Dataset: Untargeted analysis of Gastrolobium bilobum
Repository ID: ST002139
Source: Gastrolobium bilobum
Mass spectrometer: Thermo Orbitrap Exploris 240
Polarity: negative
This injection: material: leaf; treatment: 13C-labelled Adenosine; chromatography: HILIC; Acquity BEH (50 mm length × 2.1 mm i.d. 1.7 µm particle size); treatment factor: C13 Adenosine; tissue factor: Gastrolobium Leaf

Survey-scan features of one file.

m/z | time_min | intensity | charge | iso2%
129.9364 | 1.03 | 2.2e5 | - | -
224.7628 | 1.03 | 1.3e5 | - | -
229.0001 | 1.03 | 4.5e5 | - | -
73.0295 | 1.03 | 2.9e5 | - | -
346.0157 | 1.03 | 2.4e5 | - | -
365.0731 | 1.03 | 1.7e5 | - | -
117.0193 | 1.03 | 1.6e5 | - | -
325.1844 | 1.03 | 1.5e5 | - | -
417.9484 | 1.03 | 1.4e5 | - | -
66.0098 | 1.03 | 1.1e5 | - | -
324.9581 | 1.03 | 1.0e5 | - | -
371.0313 | 1.03 | 2.4e5 | - | -
528.0452 | 1.03 | 1.7e5 | - | -
405.0061 | 1.03 | 1.3e5 | - | -
202.0726 | 1.03 | 1.3e5 | - | -
185.0125 | 1.03 | 9.9e4 | - | -
60.9931 | 1.03 | 6.6e4 | - | -
435.9581 | 1.03 | 3.4e5 | - | -
415.0130 | 1.03 | 1.4e5 | - | -
256.9705 | 1.03 | 4.2e5 | - | -
259.0072 | 1.03 | 2.7e5 | - | -
333.0987 | 1.03 | 2.4e5 | - | -
308.0867 | 1.03 | 1.6e5 | - | -
238.0092 | 1.03 | 1.3e5 | - | -
59.0133 | 1.03 | 1.1e5 | - | -
145.9235 | 1.03 | 1.1e5 | - | -
254.9333 | 1.04 | 5.9e5 | - | -
503.1917 | 1.04 | 5.3e5 | - | -
425.0030 | 1.04 | 1.6e5 | - | -
189.0040 | 1.04 | 1.2e5 | - | -
241.9999 | 1.04 | 8.9e4 | - | -
232.0810 | 1.04 | 1.3e5 | - | -
295.0305 | 1.04 | 1.0e5 | - | -
112.0121 | 1.04 | 2.2e5 | - | -
367.0881 | 1.04 | 2.1e5 | - | -
353.1089 | 1.04 | 2.0e5 | - | -
311.1688 | 1.04 | 2.0e5 | - | -
222.7649 | 1.04 | 1.5e5 | - | -
234.8323 | 1.04 | 1.1e5 | - | -
252.9353 | 1.04 | 6.4e5 | - | -
335.1056 | 1.04 | 2.0e5 | - | -
348.0149 | 1.04 | 1.9e5 | - | -
78.9189 | 1.04 | 1.8e5 | - | -
337.0188 | 1.04 | 1.5e5 | - | -
86.0328 | 1.04 | 9.7e4 | - | -
80.9748 | 1.04 | 8.9e4 | - | -
197.0067 | 1.05 | 2.1e5 | - | -
340.9217 | 1.05 | 1.2e5 | - | -
100.0121 | 1.05 | 5.1e5 | - | -
302.0663 | 1.05 | 3.6e5 | - | -
280.0310 | 1.05 | 2.3e5 | - | -
386.0729 | 1.05 | 2.0e5 | - | -
209.9892 | 1.05 | 1.2e5 | - | -
68.0013 | 1.05 | 1.0e5 | - | -
250.0027 | 1.05 | 3.3e5 | - | -
182.9701 | 1.05 | 3.1e5 | - | -
192.0231 | 1.05 | 3.1e5 | - | -
418.9550 | 1.05 | 1.8e5 | - | -
554.9965 | 1.05 | 1.8e5 | - | -
93.0206 | 1.05 | 1.7e5 | - | -
166.9962 | 1.05 | 5.1e5 | - | -
375.0156 | 1.05 | 8.9e4 | - | -
329.0850 | 1.06 | 4.2e5 | - | -
80.9169 | 1.06 | 2.1e5 | - | -
227.0540 | 1.06 | 2.0e5 | - | -
306.0794 | 1.06 | 1.7e5 | - | -
477.1039 | 1.06 | 4.2e5 | - | -
314.1015 | 1.06 | 2.9e5 | - | -
113.9906 | 1.06 | 1.5e5 | - | -
253.0313 | 1.06 | 1.3e5 | - | -
79.2786 | 1.06 | 9.8e4 | - | -
210.9830 | 1.06 | 5.3e5 | - | -
337.0775 | 1.06 | 1.4e5 | - | -
101.0244 | 1.06 | 2.4e5 | - | -
147.0299 | 1.07 | 3.6e5 | - | -
83.0138 | 1.07 | 3.4e5 | - | -
227.0589 | 1.07 | 2.2e5 | - | -
115.0037 | 1.07 | 1.9e5 | - | -
382.0628 | 1.07 | 2.3e5 | - | -
364.0523 | 1.07 | 5.0e5 | - | -
177.0406 | 1.07 | 9.0e4 | - | -
124.9881 | 1.07 | 6.6e4 | - | -
315.1052 | 1.07 | 2.2e5 | - | -
266.0894 | 1.07 | 1.8e5 | - | -
339.1049 | 1.07 | 1.4e5 | - | -
272.1100 | 1.07 | 8.1e4 | - | -
336.9990 | 1.08 | 3.8e5 | - | -
281.0514 | 1.08 | 2.9e5 | - | -
417.0365 | 1.08 | 9.6e4 | - | -
86.0328 | 1.08 | 6.8e4 | - | -
190.0357 | 1.08 | 3.8e5 | - | -
236.0412 | 1.08 | 2.4e5 | - | -
227.0534 | 1.08 | 1.5e5 | - | -
134.0475 | 1.08 | 5.7e5 | - | -
322.1142 | 1.08 | 3.6e5 | - | -
385.0991 | 1.08 | 3.5e5 | - | -
380.1825 | 1.08 | 8.0e4 | - | -
357.0049 | 1.09 | 2.7e5 | - | -
120.0316 | 1.09 | 1.9e5 | - | -
435.0962 | 1.09 | 8.6e4 | - | -
195.1009 | 1.09 | 9.9e4 | - | -
466.2168 | 1.09 | 2.6e5 | - | -
492.3140 | 1.09 | 1.7e5 | - | -
163.0248 | 1.09 | 1.1e5 | - | -
184.0747 | 1.10 | 1.4e5 | - | -
343.2084 | 1.10 | 5.9e4 | - | -
211.0937 | 1.11 | 2.1e5 | - | -
228.9867 | 1.11 | 6.1e4 | - | -
361.1380 | 1.11 | 8.8e4 | - | -
223.0459 | 1.11 | 6.2e4 | - | -
294.0283 | 1.12 | 1.2e5 | - | -
154.0623 | 1.12 | 4.0e5 | - | -
296.9814 | 1.12 | 1.4e5 | - | -
161.0820 | 1.12 | 6.2e4 | - | -
149.0455 | 1.12 | 1.3e5 | - | -
380.0827 | 1.12 | 5.2e4 | - | -
263.0409 | 1.12 | 2.0e5 | - | -
433.2082 | 1.12 | 1.5e5 | - | -
102.0197 | 1.12 | 8.0e4 | - | -
347.0984 | 1.12 | 5.2e4 | - | -
195.0511 | 1.13 | 1.9e5 | - | -
92.0344 | 1.13 | 1.1e5 | - | -
325.1843 | 1.13 | 5.0e4 | - | -
91.0003 | 1.13 | 3.0e5 | - | -
384.0503 | 1.13 | 1.3e5 | - | -
291.0357 | 1.13 | 6.1e4 | - | -
259.0073 | 1.13 | 5.9e4 | - | -
334.1020 | 1.13 | 5.2e5 | - | -
135.0312 | 1.13 | 2.8e5 | - | -
281.0515 | 1.13 | 2.7e5 | - | -
325.0777 | 1.13 | 1.1e5 | - | -
210.9830 | 1.13 | 2.6e5 | - | -
287.1502 | 1.13 | 1.5e5 | - | -
337.0777 | 1.13 | 9.1e4 | - | -
173.0455 | 1.13 | 7.1e4 | - | -
242.0672 | 1.13 | 7.0e4 | - | -
321.0462 | 1.13 | 6.1e4 | - | -
311.0185 | 1.13 | 6.1e4 | - | -
117.0193 | 1.13 | 5.9e4 | - | -
307.0175 | 1.14 | 9.5e4 | - | -
353.1088 | 1.14 | 7.7e4 | - | -
344.9788 | 1.14 | 6.3e4 | - | -
377.1202 | 1.14 | 5.8e4 | - | -
329.0852 | 1.14 | 5.1e4 | - | -
175.0612 | 1.14 | 2.4e5 | - | -
228.0838 | 1.14 | 1.6e5 | - | -
333.0938 | 1.14 | 1.5e5 | - | -
309.0465 | 1.14 | 1.1e5 | - | -
304.0288 | 1.14 | 1.0e5 | - | -
311.1686 | 1.14 | 9.8e4 | - | -
292.0773 | 1.14 | 1.1e5 | - | -
257.0779 | 1.14 | 7.5e4 | - | -
405.0064 | 1.14 | 6.3e4 | - | -
146.0346 | 1.14 | 5.5e4 | - | -
288.1535 | 1.14 | 5.5e4 | - | -
337.0188 | 1.14 | 5.1e4 | - | -
349.8672 | 1.14 | 5.0e4 | - | -
280.0314 | 1.14 | 1.1e5 | - | -
356.0129 | 1.14 | 1.0e5 | - | -
292.0312 | 1.14 | 7.1e4 | - | -
345.0939 | 1.14 | 5.6e4 | - | -
229.9972 | 1.15 | 2.2e5 | - | -
351.0571 | 1.15 | 1.1e5 | - | -
294.0843 | 1.15 | 1.0e5 | - | -
405.1513 | 1.15 | 5.4e4 | - | -
337.0412 | 1.15 | 5.0e4 | - | -
417.0787 | 1.15 | 5.4e5 | 1 | -
129.9758 | 1.15 | 9.4e4 | - | -
361.0889 | 1.15 | 7.3e4 | - | -
111.0204 | 1.15 | 7.2e4 | - | -
255.0115 | 1.15 | 6.6e4 | - | -
400.9451 | 1.15 | 5.0e4 | - | -
282.0396 | 1.15 | 2.0e5 | - | -
383.9905 | 1.15 | 1.7e5 | - | -
248.0792 | 1.15 | 7.9e4 | - | -
307.9348 | 1.15 | 7.0e4 | - | -
290.9446 | 1.15 | 3.3e5 | - | -
173.9262 | 1.15 | 2.0e5 | - | -
250.0027 | 1.15 | 9.1e4 | - | -
194.9242 | 1.15 | 7.3e4 | - | -
204.0855 | 1.15 | 6.0e4 | - | -
407.0520 | 1.16 | 4.8e5 | - | -
344.0735 | 1.16 | 7.5e4 | - | -
322.9886 | 1.16 | 6.4e4 | - | -
327.0236 | 1.16 | 1.8e5 | - | -
311.0748 | 1.16 | 1.4e5 | - | -
403.0995 | 1.16 | 1.3e5 | - | -
159.0300 | 1.16 | 7.5e4 | - | -
554.9964 | 1.16 | 6.5e4 | - | -
226.0124 | 1.16 | 6.3e4 | - | -
362.8754 | 1.16 | 6.2e4 | - | -
230.9980 | 1.16 | 5.7e4 | - | -
282.0485 | 1.16 | 5.5e4 | - | -
191.9319 | 1.16 | 5.1e4 | - | -
390.8700 | 1.16 | 5.1e4 | - | -
76.5152 | 1.16 | 5.1e4 | - | -
340.9213 | 1.16 | 7.6e4 | - | -
87.0088 | 1.16 | 7.0e4 | - | -
291.0733 | 1.17 | 3.6e5 | - | -
93.0206 | 1.17 | 1.8e5 | - | -
